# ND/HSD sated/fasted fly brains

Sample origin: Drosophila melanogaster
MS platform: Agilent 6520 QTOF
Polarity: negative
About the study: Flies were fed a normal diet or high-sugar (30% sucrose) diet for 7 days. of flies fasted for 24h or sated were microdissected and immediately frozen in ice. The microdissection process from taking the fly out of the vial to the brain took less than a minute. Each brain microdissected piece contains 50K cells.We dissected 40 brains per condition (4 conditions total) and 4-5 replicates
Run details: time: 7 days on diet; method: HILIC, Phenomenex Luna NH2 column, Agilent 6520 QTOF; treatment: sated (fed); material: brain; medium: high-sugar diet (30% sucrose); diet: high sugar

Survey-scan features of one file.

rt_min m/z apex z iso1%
1.90 176.983 1.4e3 - -
1.90 754.561 1.2e3 - -
1.90 618.517 9.6e2 - -
1.91 545.453 7.6e2 - -
1.91 732.549 7.2e2 - -
1.93 567.533 7.8e2 - -
1.95 662.531 6.9e2 - -
1.96 94.981 8.0e2 - -
1.96 765.541 7.8e2 - -
1.96 204.913 7.7e2 - -
1.96 828.571 7.0e2 - -
1.98 565.347 2.3e3 - -
1.98 194.939 2.1e3 - -
1.98 585.511 1.5e3 - -
1.98 355.258 1.5e3 - -
1.98 385.183 1.4e3 - -
1.98 156.949 1.4e3 - -
1.98 210.914 1.3e3 - -
1.98 242.177 1.3e3 - -
1.98 293.176 8.9e2 - -
1.98 374.226 8.0e2 - -
1.98 375.206 7.9e2 - -
1.98 386.261 7.2e2 - -
1.98 297.139 7.2e2 - -
1.98 585.343 6.9e2 - -
2.00 301.275 2.5e3 - -
2.00 459.325 1.4e3 - -
2.00 324.236 1.2e3 - -
2.00 138.941 1.2e3 - -
2.00 655.575 1.1e3 - -
2.00 609.556 1.1e3 - -
2.00 701.508 8.8e2 - -
2.00 363.229 7.5e2 - -
2.01 782.556 9.1e2 - -
2.03 631.546 1.2e3 - -
2.03 170.117 1.1e3 - -
2.03 723.499 1.1e3 - -
2.03 721.477 9.1e2 - -
2.03 677.531 7.1e2 - -
2.05 598.511 2.3e3 - -
2.05 549.533 1.3e3 - -
2.05 534.490 1.2e3 - -
2.05 524.277 1.1e3 - -
2.05 679.550 9.8e2 - -
2.05 416.300 8.7e2 - -
2.05 594.508 7.3e2 - -
2.06 538.516 2.0e3 1 39
2.06 199.166 1.5e3 - -
2.06 508.476 1.5e3 - -
2.06 328.248 1.3e3 - -
2.06 578.351 7.6e2 - -
2.08 242.176 1.6e3 - -
2.08 653.588 1.3e3 - -
2.08 530.462 1.1e3 - -
2.08 823.584 1.0e3 - -
2.08 578.562 8.9e2 - -
2.08 731.569 8.9e2 - -
2.08 614.536 8.7e2 - -
2.08 693.455 8.5e2 - -
2.08 527.445 8.2e2 - -
2.08 373.049 8.0e2 - -
2.10 697.477 2.7e3 - -
2.10 832.587 1.7e3 - -
2.10 654.582 1.7e3 - -
2.10 700.500 1.7e3 - -
2.10 698.468 1.7e3 - -
2.10 695.454 1.5e3 - -
2.10 723.492 1.4e3 - -
2.10 545.458 1.0e3 - -
2.10 225.172 1.0e3 - -
2.10 768.545 1.0e3 - -
2.10 447.131 8.8e2 - -
2.10 675.508 8.2e2 - -
2.10 622.541 7.5e2 - -
2.11 597.513 2.0e3 - -
2.11 673.480 1.7e3 1 52
2.11 388.276 1.6e3 - -
2.11 98.952 1.5e3 - -
2.11 795.566 1.5e3 - -
2.11 132.936 1.4e3 - -
2.11 804.572 1.1e3 1 58
2.11 615.536 9.7e2 - -
2.11 416.310 9.3e2 - -
2.11 586.508 9.0e2 - -
2.11 374.223 8.9e2 - -
2.11 369.239 8.7e2 - -
2.11 449.246 8.6e2 - -
2.11 358.289 8.6e2 - -
2.11 554.510 8.2e2 - -
2.11 446.199 8.2e2 - -
2.11 134.972 8.1e2 - -
2.11 610.551 7.0e2 - -
2.11 807.578 6.8e2 - -
2.13 186.113 2.2e3 - -
2.13 671.466 1.9e3 1 54
2.13 297.048 1.4e3 - -
2.13 253.039 1.3e3 - -
2.13 562.517 1.2e3 - -
2.13 122.968 1.1e3 - -
2.13 507.488 1.0e3 - -
